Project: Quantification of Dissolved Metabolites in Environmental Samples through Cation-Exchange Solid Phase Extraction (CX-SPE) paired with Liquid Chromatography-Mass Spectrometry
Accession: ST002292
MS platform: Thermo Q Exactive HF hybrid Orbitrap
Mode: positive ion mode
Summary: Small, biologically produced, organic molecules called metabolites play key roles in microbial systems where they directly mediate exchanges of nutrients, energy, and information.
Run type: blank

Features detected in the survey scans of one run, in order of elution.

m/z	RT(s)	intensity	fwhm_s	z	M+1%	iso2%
67.030	359	2.2e4	173	-	-	-
140.143	359	2.1e4	16	-	-	-
136.076	359	1.9e4	42	-	-	-
219.047	359	1.8e4	7	-	-	-
102.055	359	1.6e4	6	-	-	-
193.159	359	1.4e4	8	-	-	-
170.096	359	1.4e4	9	-	-	-
96.056	360	8.5e4	18	-	-	-
82.053	360	2.1e4	15	-	-	-
163.086	360	1.8e4	8	-	-	-
256.264	361	2.5e4	10	-	-	-
120.056	362	4.0e4	19	-	-	-
141.074	362	2.9e4	28	-	-	-
312.041	362	1.9e4	49	-	-	-
140.071	362	1.7e4	19	-	-	-
225.123	362	1.5e4	7	-	-	-
152.118	362	1.4e4	7	-	-	-
134.097	363	2.7e4	35	-	-	-
86.097	363	2.1e4	24	-	-	-
171.084	364	1.7e4	10	-	-	-
217.089	364	1.7e4	11	-	-	-
227.248	365	2.1e4	4	-	-	-
165.139	365	1.7e4	24	-	-	-
286.201	365	1.6e4	34	-	-	-
224.092	365	1.4e4	8	-	-	-
503.124	366	6.3e4	89	1	30	47
225.033	366	2.9e4	18	-	-	-
371.229	366	2.4e4	167	-	-	-
258.243	366	2.3e4	23	-	-	-
340.123	366	2.3e4	23	-	-	-
245.095	366	2.1e4	8	-	-	-
178.986	366	2.1e4	7	-	-	-
251.985	366	1.9e4	29	-	-	-
198.112	366	1.8e4	20	-	-	-
344.228	366	1.8e4	7	-	-	-
152.071	366	1.7e4	14	-	-	-
493.327	366	1.7e4	16	-	-	-
147.092	366	1.5e4	5	-	-	-
288.144	367	2.9e4	113	-	-	-
445.666	367	2.6e4	25	-	-	-
247.166	367	2.3e4	90	-	-	-
318.300	367	2.3e4	117	-	-	-
289.176	367	1.9e4	39	-	-	-
114.055	367	1.9e4	17	-	-	-
149.060	367	1.8e4	30	-	-	-
331.186	367	1.4e4	9	-	-	-
290.269	368	6.7e4	420	-	-	-
204.124	368	1.6e4	6	-	-	-
279.159	368	2.6e4	261	-	-	-
410.374	368	2.1e4	8	-	-	-
141.102	368	1.4e4	11	-	-	-
212.899	369	1.9e4	12	-	-	-
164.082	370	2.0e4	8	-	-	-
164.118	370	1.8e4	29	-	-	-
308.197	370	1.8e4	15	-	-	-
154.123	370	1.5e4	10	-	-	-
145.985	371	2.3e4	52	-	-	-
370.186	371	2.0e4	10	-	-	-
222.113	371	1.8e4	16	-	-	-
100.051	371	1.5e4	12	-	-	-
230.140	372	5.7e4	286	-	-	-
126.077	372	3.5e4	21	-	-	-
163.086	372	2.2e4	26	-	-	-
105.034	372	1.9e4	36	-	-	-
717.126	372	1.8e4	12	-	-	-
94.053	372	1.7e4	23	-	-	-
212.164	372	1.7e4	8	-	-	-
392.191	372	1.5e4	20	-	-	-
124.112	372	1.4e4	15	-	-	-
366.211	373	2.6e4	90	-	-	-
144.927	373	2.3e4	80	-	-	-
475.143	373	2.2e4	17	-	-	-
410.183	373	2.1e4	21	-	-	-
227.245	373	2.1e4	12	-	-	-
145.097	373	2.1e4	24	-	-	-
136.971	373	2.0e4	35	-	-	-
191.129	373	1.7e4	15	-	-	-
159.030	373	1.7e4	15	-	-	-
193.159	373	1.6e4	18	-	-	-
140.959	373	1.6e4	7	-	-	-
78.956	374	2.3e4	92	-	-	-
194.129	374	2.2e4	31	-	-	-
113.060	374	2.2e4	129	-	-	-
268.154	374	2.0e4	14	-	-	-
218.211	374	1.9e4	18	-	-	-
319.054	374	1.9e4	13	-	-	-
135.067	374	1.9e4	30	-	-	-
315.158	374	1.7e4	7	-	-	-
244.264	375	2.5e4	81	-	-	-
302.138	375	2.0e4	21	-	-	-
190.097	375	2.0e4	17	-	-	-
240.142	375	2.0e4	30	-	-	-
240.232	375	2.0e4	8	-	-	-
86.097	375	2.0e4	7	-	-	-
352.047	375	1.8e4	13	-	-	-
421.049	375	1.4e4	10	-	-	-
139.050	376	8.3e4	24	-	-	-
590.064	376	5.1e4	26	-	-	-
208.170	376	2.7e4	265	-	-	-
216.066	376	2.1e4	8	-	-	-
150.091	376	2.1e4	29	-	-	-
155.081	376	1.7e4	13	-	-	-
245.095	376	1.4e4	8	-	-	-
195.113	377	2.1e4	68	-	-	-
298.176	377	2.1e4	25	-	-	-
149.060	377	2.0e4	15	-	-	-
82.066	377	1.8e4	18	-	-	-
210.185	377	1.7e4	7	-	-	-
90.055	379	2.1e4	10	-	-	-
152.107	379	1.5e4	14	-	-	-
134.096	380	1.8e4	7	-	-	-
188.128	380	1.7e4	9	-	-	-
657.255	380	1.7e4	8	-	-	-
170.096	380	1.6e4	24	-	-	-
195.027	381	7.7e4	29	-	-	-
152.070	381	1.9e4	24	-	-	-
308.197	381	1.8e4	10	-	-	-
399.346	381	1.7e4	4	-	-	-
256.264	381	1.7e4	19	-	-	-
209.013	381	1.6e4	11	-	-	-
406.056	381	1.6e4	6	-	-	-
243.134	381	1.3e4	8	-	-	-
171.084	383	2.1e4	9	-	-	-
88.022	383	1.7e4	15	-	-	-
146.118	384	1.8e4	13	-	-	-
352.047	384	1.6e4	4	-	-	-
132.056	384	2.1e4	53	-	-	-
421.124	384	1.8e4	6	-	-	-
82.053	384	1.7e4	21	-	-	-
380.173	385	6.2e4	245	-	-	-
158.118	385	2.2e4	26	-	-	-
452.321	385	2.0e4	10	-	-	-
108.081	385	2.0e4	35	-	-	-
135.044	385	1.8e4	14	-	-	-
115.050	385	1.8e4	20	-	-	-
137.082	385	1.7e4	10	-	-	-
406.222	385	1.6e4	8	-	-	-
227.242	387	2.1e4	11	-	-	-
82.049	387	1.7e4	7	-	-	-
388.196	387	1.7e4	7	-	-	-
127.050	388	1.9e4	18	-	-	-
170.117	389	2.9e4	73	-	-	-
294.134	389	2.0e4	51	-	-	-
436.342	389	1.9e4	20	-	-	-
399.971	389	1.7e4	7	-	-	-
275.104	389	1.7e4	7	-	-	-
345.181	390	2.2e4	59	-	-	-
646.173	390	2.1e4	11	-	-	-
161.096	390	2.1e4	14	-	-	-
371.327	390	2.0e4	10	-	-	-
216.124	390	1.9e4	20	-	-	-
240.232	390	1.8e4	8	-	-	-
245.095	390	1.6e4	10	-	-	-
217.089	390	1.6e4	22	-	-	-
151.032	391	2.0e4	15	-	-	-
244.118	391	1.9e4	24	-	-	-
318.123	392	7.3e4	11	-	-	-
154.086	392	2.6e4	163	-	-	-
457.068	393	9.9e4	13	1	17	-
287.007	393	8.0e4	12	-	-	-
668.157	393	7.2e4	14	1	33	-
314.179	393	2.7e4	155	-	-	-
165.139	393	2.1e4	4	-	-	-
299.207	394	1.5e4	12	-	-	-
245.981	395	1.0e5	12	-	-	-
336.147	395	5.0e4	106	-	-	-
126.077	395	3.4e4	13	-	-	-
124.039	395	2.4e4	13	-	-	-
369.101	395	2.2e4	14	-	-	-
190.097	395	2.1e4	11	-	-	-
215.088	395	1.8e4	11	-	-	-
89.060	395	1.7e4	23	-	-	-
406.189	395	1.7e4	28	-	-	-
297.192	395	1.6e4	9	-	-	-
406.222	396	1.9e4	7	-	-	-
226.108	397	2.4e4	59	-	-	-
140.107	398	2.3e4	40	-	-	-
421.048	398	1.8e4	11	-	-	-
188.092	399	9.0e4	22	-	-	-
144.927	399	1.8e4	16	-	-	-
180.109	399	1.5e4	12	-	-	-
370.233	399	1.4e4	5	-	-	-
216.066	399	2.2e4	9	-	-	-
198.112	399	2.0e4	68	-	-	-
82.066	399	2.0e4	13	-	-	-
167.118	399	1.8e4	18	-	-	-
167.082	399	1.7e4	10	-	-	-
163.098	400	1.0e5	12	-	-	-
154.097	400	9.9e4	6	-	-	-
123.067	400	9.6e4	4	-	-	-
150.103	400	9.0e4	8	-	-	-
115.087	400	9.0e4	8	-	-	-
129.102	400	8.9e4	8	-	-	-
99.092	400	8.5e4	7	-	-	-
164.093	400	8.3e4	5	-	-	-
102.067	400	8.1e4	8	-	-	-
148.087	400	7.8e4	11	-	-	-
179.093	400	7.3e4	5	-	-	-
175.098	400	7.3e4	5	-	-	-
89.071	400	7.3e4	14	-	-	-
99.067	400	7.0e4	6	-	-	-
153.113	400	7.0e4	6	-	-	-
139.098	400	7.0e4	6	-	-	-
103.087	400	7.0e4	10	-	-	-
155.093	400	6.9e4	4	-	-	-
130.098	400	6.8e4	5	-	-	-
168.113	400	6.8e4	6	-	-	-
169.108	400	6.8e4	6	-	-	-
152.082	400	6.5e4	16	-	-	-
108.056	400	6.2e4	6	-	-	-
178.109	400	5.9e4	6	-	-	-
412.390	400	5.9e4	5	-	-	-
167.093	400	5.6e4	8	-	-	-
177.113	400	5.5e4	6	-	-	-
208.119	400	5.4e4	3	-	-	-
181.109	400	5.3e4	7	-	-	-
142.097	400	5.2e4	9	-	-	-
193.108	400	4.9e4	4	-	-	-
207.124	400	4.8e4	6	-	-	-
189.113	400	4.8e4	8	-	-	-
117.066	400	4.8e4	8	-	-	-
202.108	400	4.5e4	8	-	-	-
216.124	400	4.2e4	6	-	-	-
116.082	400	4.0e4	5	-	-	-
161.082	400	3.8e4	4	-	-	-
170.093	400	3.8e4	4	-	-	-
100.051	400	3.8e4	8	-	-	-
164.082	400	3.8e4	5	-	-	-
141.077	400	3.7e4	6	-	-	-
113.084	400	3.3e4	36	-	-	-
117.102	400	3.3e4	14	-	-	-
204.124	400	3.2e4	11	-	-	-
156.113	400	3.1e4	6	-	-	-
152.118	400	3.0e4	13	-	-	-
184.108	400	2.9e4	4	-	-	-
137.071	400	2.9e4	104	-	-	-
261.121	400	2.8e4	155	-	-	-
180.113	400	2.8e4	57	-	-	-
178.098	400	2.7e4	11	-	-	-
191.129	400	2.7e4	12	-	-	-
85.040	400	2.4e4	78	-	-	-
217.107	400	2.3e4	72	-	-	-
245.113	400	2.1e4	21	-	-	-
381.109	400	2.0e4	10	-	-	-
121.076	400	1.9e4	22	-	-	-
243.134	400	1.9e4	10	-	-	-
127.062	400	1.9e4	10	-	-	-
155.082	400	1.7e4	20	-	-	-
401.207	400	1.5e4	8	-	-	-
164.118	401	2.7e4	7	-	-	-
141.066	401	2.4e4	20	-	-	-
170.129	401	2.3e4	24	-	-	-
141.102	401	2.2e4	19	-	-	-
273.147	401	2.2e4	22	-	-	-
110.080	401	2.2e4	33	-	-	-
160.108	401	1.7e4	10	-	-	-
193.159	401	1.6e4	15	-	-	-
143.118	402	2.3e4	221	-	-	-
210.074	404	2.6e4	11	-	-	-
126.055	404	1.8e4	13	-	-	-
136.971	404	1.7e4	23	-	-	-
150.091	405	1.8e4	7	-	-	-
82.049	405	1.7e4	17	-	-	-
506.225	405	1.5e4	19	-	-	-
82.053	405	1.5e4	7	-	-	-
308.197	405	1.5e4	8	-	-	-
96.056	406	6.8e4	15	-	-	-
112.062	406	6.7e4	13	-	-	-
157.170	406	4.8e4	95	-	-	-
126.077	406	4.5e4	11	-	-	-
394.189	406	3.8e4	75	-	-	-
162.112	406	2.7e4	23	-	-	-
106.065	406	2.4e4	11	-	-	-
134.096	406	2.3e4	21	-	-	-
135.067	406	2.2e4	17	-	-	-
358.162	406	2.1e4	13	-	-	-
371.229	406	2.1e4	37	-	-	-
138.969	406	2.0e4	30	-	-	-
551.210	406	2.0e4	8	-	-	-
108.045	406	1.9e4	21	-	-	-
97.051	406	1.8e4	8	-	-	-
85.051	406	1.7e4	15	-	-	-
314.017	406	1.7e4	7	-	-	-
319.055	406	1.7e4	16	-	-	-
302.138	406	1.6e4	11	-	-	-
88.022	406	1.5e4	18	-	-	-
152.107	406	1.4e4	12	-	-	-
120.081	407	3.0e4	35	-	-	-
137.046	407	2.8e4	14	-	-	-
227.235	407	2.1e4	8	-	-	-
132.102	408	1.0e5	51	-	-	-
410.183	408	3.4e4	26	-	-	-
194.129	408	2.3e4	22	-	-	-
225.123	408	2.1e4	39	-	-	-
339.264	408	2.0e4	12	-	-	-
220.169	408	1.5e4	8	-	-	-
164.107	409	2.1e4	22	-	-	-
138.055	409	1.7e4	8	-	-	-
314.179	409	1.5e4	5	-	-	-
171.084	410	1.8e4	12	-	-	-
268.154	410	1.5e4	11	-	-	-
126.077	411	3.9e4	7	-	-	-
90.055	411	2.1e4	22	-	-	-
167.118	411	2.1e4	14	-	-	-
209.128	411	2.0e4	5	-	-	-
349.994	411	1.9e4	11	-	-	-
115.123	411	1.8e4	27	-	-	-
258.243	411	1.6e4	10	-	-	-
121.029	412	2.4e4	210	-	-	-
119.090	412	2.1e4	19	-	-	-
109.101	412	2.0e4	15	-	-	-
100.051	412	1.7e4	7	-	-	-
421.123	414	2.0e4	15	-	-	-
168.102	414	1.6e4	10	-	-	-
235.107	414	1.6e4	4	-	-	-
216.095	414	3.3e4	220	-	-	-
245.078	414	2.3e4	12	-	-	-
98.097	414	2.0e4	106	-	-	-
82.945	414	2.0e4	46	-	-	-
297.192	414	1.8e4	10	-	-	-
105.034	414	1.8e4	16	-	-	-
344.228	415	2.6e4	11	-	-	-
124.039	415	2.4e4	18	-	-	-
227.231	415	2.4e4	21	-	-	-
108.081	415	2.2e4	50	-	-	-
164.045	415	2.2e4	12	-	-	-
273.147	415	2.0e4	7	-	-	-
294.134	415	2.0e4	7	-	-	-
251.985	415	1.8e4	19	-	-	-
140.071	415	1.8e4	8	-	-	-
102.055	415	1.8e4	7	-	-	-
382.201	416	3.2e4	117	-	-	-
163.087	416	2.1e4	27	-	-	-
148.097	417	3.1e4	25	-	-	-
140.143	417	2.2e4	17	-	-	-
144.081	417	2.1e4	20	-	-	-
152.071	417	2.1e4	28	-	-	-
114.055	417	2.1e4	5	-	-	-
366.211	418	2.4e4	17	-	-	-
324.077	418	2.3e4	20	-	-	-
313.143	418	2.0e4	15	-	-	-
394.233	418	2.0e4	11	-	-	-
403.233	418	1.9e4	16	-	-	-
135.044	418	1.9e4	41	-	-	-
216.124	418	1.9e4	11	-	-	-
82.053	418	1.9e4	7	-	-	-
371.327	418	1.6e4	8	-	-	-
329.280	419	4.0e4	66	-	-	-
226.211	419	2.8e4	96	-	-	-
410.374	419	1.9e4	13	-	-	-
115.123	419	1.9e4	14	-	-	-
564.258	419	1.8e4	21	-	-	-
97.992	419	1.8e4	11	-	-	-
421.048	419	1.4e4	13	-	-	-
126.077	420	4.6e4	9	-	-	-
261.160	420	2.3e4	81	-	-	-
475.297	420	2.2e4	21	-	-	-
180.113	420	2.1e4	22	-	-	-
161.096	420	1.9e4	28	-	-	-
399.347	420	1.7e4	13	-	-	-
170.096	420	1.6e4	12	-	-	-
505.221	421	6.3e4	73	1	24	-
275.103	421	2.4e4	18	-	-	-
219.047	421	2.1e4	9	-	-	-
159.030	421	2.1e4	15	-	-	-
551.709	421	2.0e4	6	-	-	-
245.113	421	1.9e4	8	-	-	-
406.056	421	1.8e4	19	-	-	-
155.081	421	1.8e4	13	-	-	-
243.134	421	1.7e4	11	-	-	-
180.109	421	1.5e4	8	-	-	-
222.149	421	1.5e4	11	-	-	-
421.173	421	1.5e4	11	-	-	-
256.264	421	1.4e4	10	-	-	-
138.055	422	2.2e4	6	-	-	-
244.118	422	2.1e4	21	-	-	-
158.096	422	2.1e4	29	-	-	-
493.327	422	1.9e4	14	-	-	-
234.185	422	1.6e4	14	-	-	-
187.144	422	1.4e4	11	-	-	-
229.199	423	2.3e4	33	-	-	-
149.060	423	2.1e4	25	-	-	-
250.941	423	1.4e4	12	-	-	-
150.112	424	2.7e4	113	-	-	-
340.619	424	2.5e4	18	-	-	-
194.128	424	2.2e4	25	-	-	-
113.046	424	1.9e4	10	-	-	-
209.128	424	1.9e4	7	-	-	-
113.084	424	1.8e4	12	-	-	-
506.205	425	3.4e4	91	-	-	-
512.503	425	2.3e4	56	-	-	-
551.210	425	2.2e4	8	-	-	-
217.089	425	2.2e4	31	-	-	-
352.047	425	2.2e4	46	-	-	-
130.061	425	2.1e4	7	-	-	-
136.971	425	1.9e4	17	-	-	-
358.162	425	1.8e4	9	-	-	-
105.045	426	1.0e5	8	-	-	-
128.071	426	5.6e4	36	-	-	-
146.118	426	2.3e4	49	-	-	-
